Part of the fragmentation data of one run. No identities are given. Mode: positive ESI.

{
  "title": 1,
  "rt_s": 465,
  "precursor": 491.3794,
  "peaks": {"133.083": 16, "144.075": 10, "155.099": 9, "177.117": 9, "210.120": 9, "254.143": 9, "337.092": 11, "362.719": 11, "363.227": 17, "364.274": 9, "364.786": 9, "370.733": 10, "381.191": 10, "429.826": 10, "481.260": 11, "482.862": 100, "483.363": 88, "483.930": 9, "485.260": 11, "485.336": 59, "485.846": 38, "491.374": 96}
}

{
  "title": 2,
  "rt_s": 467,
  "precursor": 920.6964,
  "peaks": {"247.934": 38, "250.914": 26, "259.934": 23, "320.907": 20, "321.930": 65, "341.936": 26, "342.917": 22, "391.942": 21, "433.944": 40, "453.952": 39, "454.939": 25, "523.950": 30, "545.957": 37, "565.963": 75, "570.958": 20, "657.974": 33, "675.985": 23, "677.977": 100, "678.984": 28, "789.990": 75, "790.988": 32, "920.688": 60}
}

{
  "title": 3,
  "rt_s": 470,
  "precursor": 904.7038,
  "peaks": {"115.111": 14, "117.097": 3, "156.952": 4, "173.152": 11, "174.162": 5, "231.195": 11, "233.168": 7, "243.160": 3, "289.251": 8, "291.221": 4, "307.266": 6, "332.868": 3, "337.104": 4, "347.273": 5, "363.290": 3, "388.992": 3, "501.228": 3, "508.944": 3, "761.730": 3, "822.065": 3, "887.675": 7, "904.693": 100}
}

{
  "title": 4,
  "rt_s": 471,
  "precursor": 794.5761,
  "peaks": {"125.096": 11, "163.081": 9, "218.952": 8, "243.948": 12, "301.133": 9, "310.878": 9, "332.209": 8, "365.132": 6, "413.259": 8, "441.270": 8, "441.299": 9, "454.265": 9, "463.265": 6, "480.285": 9, "486.261": 8, "540.390": 8, "549.342": 9, "662.483": 9, "715.144": 9, "790.617": 11, "794.568": 100}
}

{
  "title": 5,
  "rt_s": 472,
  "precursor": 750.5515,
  "peaks": {"115.116": 6, "173.155": 9, "221.134": 6, "231.098": 5, "231.195": 7, "237.228": 7, "270.223": 6, "272.194": 7, "291.208": 5, "298.740": 5, "301.220": 5, "371.232": 5, "405.318": 7, "463.375": 5, "531.915": 5, "556.800": 6, "629.464": 6, "730.624": 5, "746.589": 11, "747.595": 14, "748.608": 7, "750.543": 100}
}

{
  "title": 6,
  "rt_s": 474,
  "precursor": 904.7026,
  "peaks": {"115.110": 4, "117.092": 3, "131.072": 3, "156.143": 3, "173.152": 10, "174.154": 3, "177.113": 4, "231.195": 15, "235.205": 4, "249.208": 7, "262.200": 3, "289.236": 5, "308.129": 3, "313.946": 3, "406.324": 4, "591.297": 4, "886.648": 5, "887.665": 6, "888.665": 6, "889.682": 3, "902.677": 59, "904.691": 100}
}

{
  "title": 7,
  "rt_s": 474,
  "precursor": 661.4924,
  "peaks": {"109.033": 3, "115.083": 4, "117.091": 4, "133.086": 4, "162.122": 4, "177.113": 6, "178.120": 4, "221.130": 4, "313.300": 3, "321.134": 4, "337.099": 3, "366.159": 3, "377.348": 3, "377.896": 3, "447.851": 3, "640.491": 4, "641.514": 10, "657.534": 10, "658.531": 19, "659.470": 3, "659.543": 10, "661.485": 100}
}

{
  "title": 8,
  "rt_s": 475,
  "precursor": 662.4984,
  "peaks": {"111.058": 33, "117.094": 35, "127.110": 37, "139.075": 32, "145.121": 48, "173.154": 37, "215.124": 38, "217.184": 33, "223.140": 30, "227.201": 32, "233.187": 37, "259.965": 33, "290.228": 35, "291.214": 54, "305.131": 33, "331.169": 32, "337.103": 81, "485.405": 30, "534.233": 32, "658.531": 44, "659.540": 100, "659.625": 32}
}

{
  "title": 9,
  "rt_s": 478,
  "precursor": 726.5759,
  "peaks": {"175.134": 8, "177.113": 9, "330.240": 8, "337.102": 6, "338.112": 8, "365.144": 8, "383.352": 6, "399.325": 7, "455.338": 7, "459.288": 7, "517.420": 9, "648.468": 8, "709.544": 22, "710.563": 13, "723.294": 5, "724.435": 7, "726.577": 100}
}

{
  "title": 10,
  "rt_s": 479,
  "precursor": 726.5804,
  "peaks": {"117.091": 6, "124.084": 8, "133.088": 5, "177.111": 10, "203.170": 6, "221.140": 5, "223.161": 5, "235.926": 6, "265.175": 6, "283.176": 6, "339.320": 11, "353.256": 5, "365.132": 8, "366.132": 6, "427.388": 5, "459.270": 7, "622.495": 7, "709.005": 5, "709.540": 23, "710.550": 11, "711.542": 10, "726.572": 100}
}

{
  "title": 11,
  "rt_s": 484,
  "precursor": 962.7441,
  "peaks": {"115.110": 7, "117.092": 2, "173.154": 12, "175.143": 2, "231.196": 5, "232.198": 2, "233.176": 2, "289.236": 3, "330.887": 2, "347.274": 3, "348.286": 2, "349.272": 2, "362.784": 2, "405.318": 5, "573.304": 3, "832.839": 2, "850.204": 2, "922.010": 5, "945.709": 8, "946.724": 4, "956.143": 2, "962.733": 100}
}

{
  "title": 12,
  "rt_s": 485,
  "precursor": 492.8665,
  "peaks": {"115.111": 25, "117.093": 16, "173.150": 28, "174.164": 12, "185.133": 8, "214.155": 18, "231.194": 14, "232.183": 8, "233.169": 9, "243.172": 14, "269.720": 8, "481.871": 49, "482.374": 53, "482.873": 27, "483.373": 11, "483.860": 9, "484.347": 40, "484.851": 38, "485.360": 18, "490.380": 20, "490.884": 20, "492.863": 100}
}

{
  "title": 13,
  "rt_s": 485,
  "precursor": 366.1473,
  "peaks": {"129.988": 100}
}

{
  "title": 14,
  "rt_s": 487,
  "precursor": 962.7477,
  "peaks": {"116.109": 47, "155.104": 35, "173.152": 100, "176.133": 40, "231.195": 40, "289.231": 44, "295.365": 35, "305.225": 40, "365.147": 29, "366.139": 35, "389.093": 44, "617.321": 60, "650.876": 35, "945.691": 25, "946.730": 25}
}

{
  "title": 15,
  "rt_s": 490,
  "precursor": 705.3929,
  "peaks": {"97.101": 13, "156.099": 15, "163.078": 16, "193.054": 13, "195.057": 15, "241.044": 15, "242.072": 14, "243.104": 13, "244.159": 17, "255.782": 13, "299.056": 17, "365.136": 100, "366.140": 39, "391.265": 14, "500.915": 13, "534.329": 16, "563.429": 15, "585.433": 34, "586.439": 13, "588.453": 14, "604.457": 24, "700.307": 13}
}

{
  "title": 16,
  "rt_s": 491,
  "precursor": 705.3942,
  "peaks": {"189.959": 17, "283.114": 18, "365.100": 17, "365.137": 100, "366.142": 17, "405.279": 17, "523.793": 21, "561.326": 27, "585.434": 86, "586.442": 29, "587.443": 15, "587.489": 17, "601.426": 18, "604.443": 13, "605.445": 21, "619.680": 17, "625.422": 11, "626.497": 13, "702.526": 17, "702.890": 12}
}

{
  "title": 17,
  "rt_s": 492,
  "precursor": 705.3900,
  "peaks": {"147.084": 4, "227.072": 6, "263.003": 4, "265.159": 4, "277.156": 4, "287.149": 8, "303.124": 4, "353.084": 5, "361.989": 4, "365.136": 56, "366.138": 6, "367.140": 7, "389.086": 4, "405.267": 4, "585.432": 26, "586.439": 10, "587.460": 8, "603.448": 4, "604.456": 5, "625.485": 9, "626.492": 4, "705.383": 100}
}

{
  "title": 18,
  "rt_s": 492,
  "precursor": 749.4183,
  "peaks": {"115.112": 5, "116.115": 4, "117.094": 5, "173.155": 11, "203.161": 5, "229.080": 5, "231.196": 5, "233.176": 4, "239.085": 7, "269.719": 9, "298.743": 5, "299.242": 8, "337.122": 5, "366.315": 5, "385.810": 6, "387.339": 5, "547.051": 5, "628.546": 5, "629.461": 22, "630.462": 7, "649.471": 5, "749.408": 100}
}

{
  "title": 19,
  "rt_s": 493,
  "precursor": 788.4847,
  "peaks": {"162.946": 11, "184.076": 12, "231.113": 9, "232.945": 9, "233.067": 8, "239.149": 10, "277.874": 11, "327.147": 8, "339.254": 9, "372.121": 10, "406.994": 9, "465.748": 8, "603.529": 9, "604.535": 8, "607.560": 9, "635.639": 8, "673.482": 9, "688.552": 9, "689.568": 11, "691.496": 100, "692.499": 68, "694.857": 9}
}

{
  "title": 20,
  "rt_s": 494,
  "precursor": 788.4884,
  "peaks": {"116.085": 7, "231.056": 6, "231.954": 7, "283.276": 7, "396.260": 7, "451.938": 8, "455.860": 7, "553.333": 6, "603.538": 13, "604.530": 16, "605.558": 7, "673.505": 10, "674.506": 6, "687.544": 11, "688.550": 13, "691.376": 7, "691.495": 100, "692.502": 37, "693.517": 10, "694.513": 7, "783.014": 7, "786.656": 7}
}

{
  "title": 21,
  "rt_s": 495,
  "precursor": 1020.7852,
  "peaks": {"117.091": 7, "173.151": 5, "231.194": 7, "234.173": 6, "243.116": 6, "442.248": 8, "463.378": 7, "464.364": 6, "536.018": 8, "542.861": 6, "583.031": 6, "620.899": 7, "793.443": 5, "837.457": 7, "881.476": 5, "927.606": 8, "928.607": 4, "1003.756": 5, "1019.198": 5, "1020.782": 100}
}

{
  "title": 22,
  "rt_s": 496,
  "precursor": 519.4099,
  "peaks": {"115.111": 18, "173.153": 37, "175.133": 15, "214.153": 9, "231.196": 16, "233.175": 8, "243.176": 10, "251.186": 13, "269.718": 18, "272.198": 9, "289.235": 9, "291.232": 7, "298.741": 11, "330.244": 12, "356.783": 7, "510.891": 100, "511.397": 52, "511.896": 20, "512.394": 10, "513.366": 39, "513.867": 22, "519.405": 65}
}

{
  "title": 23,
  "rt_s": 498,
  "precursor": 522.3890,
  "peaks": {"115.112": 28, "117.090": 22, "173.154": 39, "214.155": 14, "231.193": 23, "243.183": 20, "269.719": 20, "272.197": 18, "289.238": 15, "298.740": 18, "510.890": 64, "511.390": 73, "511.891": 33, "512.399": 13, "513.370": 62, "513.873": 58, "514.373": 28, "514.890": 16, "519.411": 56, "519.910": 43, "520.411": 19, "522.384": 100}
}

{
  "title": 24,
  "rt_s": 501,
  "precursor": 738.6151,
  "peaks": {"145.123": 100, "146.127": 14, "147.125": 11, "173.146": 9, "197.967": 9, "204.988": 9, "217.181": 25, "218.183": 9, "223.063": 10, "234.178": 10, "243.175": 10, "289.238": 61, "299.255": 9, "307.909": 9, "327.756": 11, "361.297": 15, "400.968": 12, "467.544": 12, "473.132": 12, "721.579": 15, "733.863": 10, "738.614": 23}
}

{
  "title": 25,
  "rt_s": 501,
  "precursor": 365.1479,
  "peaks": {"169.102": 100, "213.111": 81, "243.098": 85, "252.875": 96, "277.888": 77}
}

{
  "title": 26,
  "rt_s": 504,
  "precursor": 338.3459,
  "peaks": {"111.118": 21, "125.130": 21, "127.146": 19, "139.118": 23, "150.138": 41, "156.137": 21, "163.147": 22, "175.150": 19, "222.891": 19, "234.234": 20, "282.285": 14, "303.307": 29, "321.314": 51, "322.236": 20, "322.319": 19, "323.322": 19, "338.342": 100}
}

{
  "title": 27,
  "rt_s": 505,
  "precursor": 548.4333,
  "peaks": {"115.110": 8, "173.151": 17, "174.162": 10, "175.131": 14, "214.163": 11, "232.891": 8, "269.718": 21, "270.726": 10, "289.233": 10, "298.737": 8, "327.788": 9, "365.141": 10, "375.238": 8, "500.951": 9, "533.177": 10, "539.913": 47, "540.419": 49, "540.913": 13, "542.391": 20, "542.902": 11, "543.387": 16, "548.427": 100}
}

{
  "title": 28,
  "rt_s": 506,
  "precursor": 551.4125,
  "peaks": {"117.091": 23, "173.153": 38, "214.163": 14, "269.726": 15, "298.747": 14, "299.253": 15, "330.247": 14, "343.316": 15, "365.269": 15, "482.964": 15, "537.487": 14, "537.989": 14, "539.913": 49, "540.415": 100, "540.920": 22, "542.385": 32, "542.887": 45, "545.314": 15, "548.331": 14, "548.430": 29, "548.935": 73, "551.406": 44}
}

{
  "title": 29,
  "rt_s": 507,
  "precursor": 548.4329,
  "peaks": {"116.112": 5, "117.093": 6, "173.153": 18, "174.159": 9, "185.129": 6, "214.154": 7, "231.196": 6, "233.175": 8, "269.721": 13, "301.220": 7, "327.770": 9, "356.773": 6, "415.318": 5, "485.349": 5, "539.915": 62, "540.418": 41, "540.916": 15, "541.418": 9, "542.395": 21, "542.889": 18, "543.397": 6, "548.427": 100}
}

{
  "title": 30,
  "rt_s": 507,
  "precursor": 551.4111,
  "peaks": {"115.111": 17, "173.153": 37, "174.156": 10, "175.138": 11, "231.193": 8, "243.172": 15, "269.720": 15, "289.236": 11, "298.737": 11, "301.720": 9, "347.280": 11, "539.915": 15, "540.419": 30, "540.919": 16, "541.432": 10, "542.387": 48, "542.891": 37, "543.394": 15, "548.427": 53, "548.929": 53, "549.427": 43, "551.408": 100}
}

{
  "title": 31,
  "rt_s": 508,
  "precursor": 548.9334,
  "peaks": {"115.111": 23, "117.090": 22, "173.152": 49, "174.155": 10, "175.135": 8, "214.156": 12, "231.196": 15, "233.176": 13, "269.721": 17, "270.227": 9, "272.196": 12, "289.232": 10, "298.739": 24, "539.914": 95, "540.416": 74, "540.918": 40, "541.424": 16, "542.391": 32, "542.890": 10, "543.390": 9, "543.897": 9, "548.928": 100}
}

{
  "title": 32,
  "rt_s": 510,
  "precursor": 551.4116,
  "peaks": {"115.112": 22, "173.153": 45, "174.157": 8, "175.132": 10, "214.157": 7, "231.196": 15, "233.176": 10, "241.199": 14, "243.175": 16, "269.720": 20, "347.274": 7, "539.913": 51, "540.414": 47, "540.913": 10, "541.415": 9, "542.394": 30, "542.893": 18, "543.393": 12, "548.426": 42, "548.928": 49, "549.427": 37, "551.406": 100}
}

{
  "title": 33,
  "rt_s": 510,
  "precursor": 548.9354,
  "peaks": {"115.111": 25, "117.090": 24, "173.153": 50, "175.135": 11, "214.156": 9, "231.196": 33, "233.179": 12, "241.198": 8, "243.178": 10, "269.720": 22, "270.224": 10, "290.236": 7, "330.243": 13, "539.914": 100, "540.415": 66, "540.915": 25, "541.418": 15, "542.393": 50, "542.891": 21, "543.387": 13, "543.899": 11, "548.929": 84}
}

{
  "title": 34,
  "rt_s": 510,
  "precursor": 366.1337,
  "peaks": {"210.867": 10, "243.107": 9, "244.103": 14, "302.812": 9, "336.874": 10, "366.138": 100}
}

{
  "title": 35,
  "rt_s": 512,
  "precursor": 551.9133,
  "peaks": {"117.091": 34, "173.153": 83, "175.138": 33, "234.177": 39, "298.738": 34, "302.721": 41, "311.211": 26, "330.248": 33, "369.257": 35, "485.345": 47, "522.702": 29, "539.916": 62, "540.412": 68, "540.911": 54, "542.395": 100, "542.887": 55, "548.422": 54, "548.927": 83, "549.424": 45, "549.887": 28, "549.917": 64, "551.910": 97}
}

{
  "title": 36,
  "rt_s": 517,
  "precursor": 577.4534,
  "peaks": {"99.080": 5, "115.110": 13, "117.090": 7, "118.092": 5, "173.152": 20, "175.138": 5, "231.194": 11, "243.175": 5, "261.115": 5, "291.214": 7, "309.138": 5, "327.755": 6, "359.252": 7, "405.319": 6, "568.933": 52, "569.437": 16, "569.929": 6, "570.448": 9, "571.034": 6, "571.420": 24, "571.912": 8, "577.447": 100}
}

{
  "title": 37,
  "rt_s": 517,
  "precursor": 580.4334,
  "peaks": {"115.111": 21, "117.093": 23, "173.151": 35, "174.157": 15, "175.131": 13, "231.196": 12, "243.174": 15, "289.229": 13, "298.748": 23, "299.244": 10, "301.218": 14, "568.932": 42, "569.435": 32, "569.945": 30, "571.411": 14, "571.922": 16, "572.418": 20, "577.356": 10, "577.449": 62, "577.950": 100, "578.454": 24, "580.426": 78}
}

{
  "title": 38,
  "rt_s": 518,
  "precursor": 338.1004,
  "peaks": {"121.106": 22, "282.276": 20, "338.105": 100}
}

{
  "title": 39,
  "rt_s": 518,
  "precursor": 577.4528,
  "peaks": {"115.112": 8, "117.091": 6, "173.153": 19, "175.131": 5, "231.196": 7, "233.174": 5, "269.718": 7, "272.197": 8, "298.736": 6, "299.243": 7, "301.219": 4, "330.238": 4, "347.276": 4, "365.138": 4, "568.931": 48, "569.434": 24, "569.940": 11, "570.440": 7, "571.410": 14, "571.914": 15, "572.912": 4, "577.447": 100}
}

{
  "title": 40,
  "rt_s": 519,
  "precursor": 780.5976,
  "peaks": {"95.084": 10, "108.084": 10, "115.110": 16, "118.969": 9, "173.151": 17, "175.132": 16, "218.928": 8, "231.199": 7, "266.964": 8, "325.879": 8, "337.094": 8, "358.224": 9, "369.342": 8, "371.246": 8, "503.363": 8, "533.442": 8, "581.840": 8, "641.728": 10, "650.730": 8, "731.371": 8, "772.573": 8, "780.594": 100}
}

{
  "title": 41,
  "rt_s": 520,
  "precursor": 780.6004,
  "peaks": {"95.082": 9, "133.085": 11, "173.155": 20, "177.153": 10, "184.888": 9, "241.192": 10, "244.168": 11, "262.110": 9, "269.863": 12, "272.197": 11, "273.201": 9, "282.113": 9, "291.222": 11, "298.747": 11, "313.192": 8, "331.216": 10, "352.968": 9, "365.133": 16, "429.274": 8, "554.882": 8, "734.423": 11, "780.595": 100}
}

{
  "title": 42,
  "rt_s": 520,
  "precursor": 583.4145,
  "peaks": {"133.081": 8, "173.155": 20, "185.135": 10, "214.159": 15, "231.194": 10, "233.177": 11, "243.174": 10, "272.702": 9, "301.219": 15, "330.742": 8, "369.264": 7, "371.236": 9, "445.321": 7, "571.415": 14, "571.913": 19, "572.414": 14, "572.929": 8, "573.421": 9, "579.926": 85, "580.426": 99, "580.928": 100, "581.427": 51}
}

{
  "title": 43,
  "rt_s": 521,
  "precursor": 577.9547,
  "peaks": {"115.112": 12, "117.091": 9, "173.154": 30, "174.155": 3, "231.196": 7, "233.174": 8, "243.174": 6, "269.719": 13, "270.228": 3, "272.196": 7, "289.235": 4, "298.740": 5, "327.760": 8, "443.842": 4, "568.934": 63, "569.436": 38, "569.937": 11, "570.434": 4, "571.412": 11, "571.911": 14, "572.415": 5, "577.950": 100}
}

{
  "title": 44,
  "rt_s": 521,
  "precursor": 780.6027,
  "peaks": {"101.097": 11, "117.091": 16, "149.958": 11, "173.155": 18, "176.130": 9, "177.134": 9, "223.069": 16, "233.173": 14, "244.846": 11, "251.177": 11, "289.232": 14, "312.225": 10, "365.143": 9, "366.155": 11, "430.284": 10, "436.119": 10, "438.285": 10, "486.343": 9, "559.684": 9, "774.049": 13, "774.602": 12, "780.594": 100}
}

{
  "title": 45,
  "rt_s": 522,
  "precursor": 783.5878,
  "peaks": {"115.109": 12, "116.113": 8, "117.093": 11, "173.154": 22, "176.138": 8, "214.151": 9, "231.198": 12, "233.180": 15, "243.941": 10, "283.862": 8, "297.189": 8, "331.209": 9, "347.261": 8, "386.842": 10, "510.914": 10, "545.365": 11, "601.511": 10, "753.805": 9, "772.075": 9, "780.594": 94, "781.095": 100, "781.597": 58}
}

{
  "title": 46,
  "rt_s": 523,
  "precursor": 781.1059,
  "peaks": {"115.113": 12, "117.092": 19, "118.125": 7, "159.139": 6, "173.152": 21, "174.162": 6, "175.132": 6, "186.120": 6, "231.200": 8, "232.197": 6, "233.175": 13, "291.217": 9, "356.774": 6, "365.147": 7, "408.306": 6, "414.825": 6, "582.425": 6, "713.294": 6, "772.078": 6, "772.578": 9, "778.974": 6, "781.095": 100}
}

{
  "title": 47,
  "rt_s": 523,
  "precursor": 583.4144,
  "peaks": {"107.966": 10, "173.154": 16, "231.197": 11, "233.174": 7, "233.215": 8, "269.722": 7, "272.697": 13, "273.197": 10, "289.159": 8, "301.214": 12, "301.722": 12, "302.715": 7, "484.363": 7, "485.340": 10, "503.350": 10, "571.401": 23, "571.908": 15, "572.413": 10, "579.924": 100, "580.423": 86, "580.928": 65, "581.429": 21}
}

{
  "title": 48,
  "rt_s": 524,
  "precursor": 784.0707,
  "peaks": {"115.077": 8, "115.114": 10, "117.092": 11, "157.125": 7, "173.151": 19, "214.152": 8, "337.098": 7, "365.139": 9, "371.244": 12, "384.768": 7, "407.301": 8, "427.307": 10, "487.327": 9, "603.538": 8, "772.582": 8, "780.262": 8, "780.588": 59, "781.094": 100, "781.184": 9, "781.598": 41, "782.108": 25, "784.072": 55}
}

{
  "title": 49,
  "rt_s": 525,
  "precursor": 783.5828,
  "peaks": {"115.108": 8, "117.091": 10, "173.152": 9, "174.165": 6, "214.165": 5, "231.196": 6, "233.175": 9, "311.218": 6, "365.139": 7, "417.810": 4, "530.916": 5, "647.008": 4, "772.583": 9, "780.526": 5, "780.596": 89, "780.721": 7, "780.879": 5, "781.095": 100, "781.468": 7, "781.596": 54, "781.688": 6, "783.575": 66}
}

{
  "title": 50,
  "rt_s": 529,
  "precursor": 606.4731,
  "peaks": {"101.057": 4, "117.091": 10, "157.119": 4, "173.153": 12, "175.132": 5, "225.896": 4, "233.173": 5, "239.091": 4, "269.721": 7, "272.203": 5, "278.724": 4, "291.714": 4, "298.741": 5, "327.767": 4, "328.265": 9, "597.956": 19, "598.459": 22, "598.954": 9, "600.951": 6, "601.423": 4, "604.402": 4, "606.469": 100}
}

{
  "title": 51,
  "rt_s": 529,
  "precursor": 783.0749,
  "peaks": {"115.076": 6, "115.113": 7, "145.118": 5, "173.154": 16, "174.153": 5, "231.196": 8, "233.177": 14, "298.733": 5, "327.764": 6, "365.148": 11, "707.027": 5, "713.720": 5, "735.609": 5, "737.506": 6, "772.588": 7, "773.338": 6, "780.329": 6, "780.593": 93, "780.701": 8, "781.098": 100, "781.219": 6, "783.070": 64}
}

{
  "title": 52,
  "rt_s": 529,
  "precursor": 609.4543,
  "peaks": {"115.113": 18, "117.091": 8, "118.097": 8, "145.066": 8, "173.154": 22, "184.898": 7, "231.195": 16, "233.172": 23, "241.195": 12, "269.722": 17, "289.234": 7, "298.752": 9, "475.336": 7, "597.956": 31, "598.456": 48, "598.965": 13, "601.431": 11, "606.472": 100, "606.973": 66, "607.064": 8, "607.471": 45, "609.447": 71}
}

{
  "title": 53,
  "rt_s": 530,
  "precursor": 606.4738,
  "peaks": {"115.114": 9, "117.091": 4, "173.154": 15, "175.131": 3, "231.196": 7, "233.174": 3, "269.718": 5, "272.198": 4, "298.741": 7, "299.252": 4, "337.104": 3, "347.282": 3, "369.249": 3, "429.278": 3, "597.952": 26, "598.456": 25, "598.961": 9, "599.458": 4, "600.429": 13, "600.936": 3, "601.445": 3, "606.469": 100}
}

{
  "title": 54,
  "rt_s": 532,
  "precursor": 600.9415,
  "peaks": {"115.112": 38, "117.090": 24, "159.138": 15, "173.154": 68, "214.155": 34, "231.194": 29, "232.202": 19, "233.177": 28, "243.174": 19, "251.186": 16, "269.721": 38, "272.197": 45, "298.739": 19, "299.241": 30, "299.742": 18, "301.215": 21, "330.237": 15, "330.737": 17, "406.320": 15, "597.955": 100, "598.458": 75, "598.958": 69}
}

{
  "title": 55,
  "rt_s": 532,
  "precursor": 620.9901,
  "peaks": {"120.102": 21, "120.960": 30, "160.899": 21, "165.105": 26, "173.117": 25, "216.921": 27, "254.953": 24, "261.107": 22, "269.729": 22, "307.090": 22, "310.170": 27, "322.904": 30, "338.112": 21, "367.034": 23, "439.993": 31, "530.902": 24, "609.424": 22, "611.977": 32, "617.431": 35, "617.939": 32, "619.414": 86, "620.984": 100}
}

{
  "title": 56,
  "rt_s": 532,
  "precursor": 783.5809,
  "peaks": {"115.113": 13, "117.092": 14, "173.153": 17, "174.163": 8, "185.135": 8, "215.167": 8, "231.196": 10, "233.171": 15, "261.200": 8, "289.240": 8, "298.743": 8, "365.134": 18, "429.278": 12, "477.540": 8, "487.326": 9, "772.087": 12, "772.575": 8, "780.596": 100, "781.098": 70, "781.599": 86, "781.707": 11, "783.573": 70}
}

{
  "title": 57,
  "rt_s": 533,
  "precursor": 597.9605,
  "peaks": {"115.112": 26, "116.116": 14, "173.152": 76, "174.154": 11, "214.158": 19, "231.197": 29, "232.195": 11, "233.174": 17, "241.200": 13, "243.177": 14, "269.718": 29, "270.218": 22, "272.193": 15, "272.695": 10, "289.236": 13, "298.743": 19, "301.218": 10, "347.275": 14, "356.779": 25, "385.794": 17, "405.328": 9, "597.955": 100}
}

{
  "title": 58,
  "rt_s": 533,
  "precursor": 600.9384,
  "peaks": {"115.110": 17, "117.092": 16, "173.153": 100, "174.157": 15, "214.156": 21, "231.193": 14, "233.177": 23, "243.175": 25, "269.714": 26, "270.217": 14, "272.198": 17, "273.195": 13, "289.240": 13, "327.758": 11, "328.265": 14, "347.276": 15, "369.259": 11, "429.283": 11, "597.954": 31, "598.456": 65, "598.961": 36, "600.932": 19}
}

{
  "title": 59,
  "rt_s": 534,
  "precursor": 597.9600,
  "peaks": {"115.112": 29, "117.091": 24, "173.154": 58, "174.154": 16, "175.134": 10, "231.197": 42, "233.175": 13, "241.199": 10, "243.176": 13, "269.722": 14, "272.196": 17, "289.238": 9, "291.215": 17, "298.739": 37, "299.242": 14, "309.233": 10, "327.762": 16, "328.263": 11, "330.248": 11, "336.779": 11, "347.275": 12, "597.956": 100}
}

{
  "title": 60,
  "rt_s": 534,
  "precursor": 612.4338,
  "peaks": {"115.112": 6, "116.115": 4, "117.091": 3, "173.153": 7, "214.156": 12, "231.196": 4, "243.179": 4, "272.202": 10, "301.720": 4, "311.227": 3, "330.236": 4, "371.244": 4, "600.433": 11, "600.933": 11, "602.432": 4, "608.878": 4, "608.946": 76, "609.448": 100, "609.811": 3, "609.949": 45, "610.447": 21, "612.427": 38}
}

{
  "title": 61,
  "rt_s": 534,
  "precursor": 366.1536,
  "peaks": {"152.108": 51, "161.129": 51, "170.192": 54, "173.135": 59, "182.093": 51, "220.812": 46, "243.099": 100, "268.196": 49}
}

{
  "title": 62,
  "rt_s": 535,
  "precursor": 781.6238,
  "peaks": {"115.116": 63, "117.090": 42, "123.072": 37, "173.154": 85, "174.154": 35, "175.090": 31, "298.740": 40, "331.210": 32, "357.780": 37, "365.134": 100, "371.240": 52, "387.263": 32, "407.310": 31, "414.832": 37, "427.295": 31, "434.799": 31, "467.814": 38, "616.284": 34, "772.056": 35, "772.578": 34, "773.076": 35, "774.557": 37}
}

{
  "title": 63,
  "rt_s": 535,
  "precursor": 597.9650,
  "peaks": {"115.112": 26, "173.154": 71, "175.133": 17, "231.194": 51, "232.200": 10, "233.175": 18, "243.172": 14, "269.720": 22, "272.192": 16, "289.239": 19, "291.218": 11, "298.746": 26, "299.242": 18, "301.719": 16, "308.253": 13, "348.285": 14, "356.769": 15, "366.289": 15, "385.812": 18, "388.270": 12, "414.825": 11, "597.960": 100}
}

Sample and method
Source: Homo sapiens
Instrument: maXis
Material: skin swab
Study: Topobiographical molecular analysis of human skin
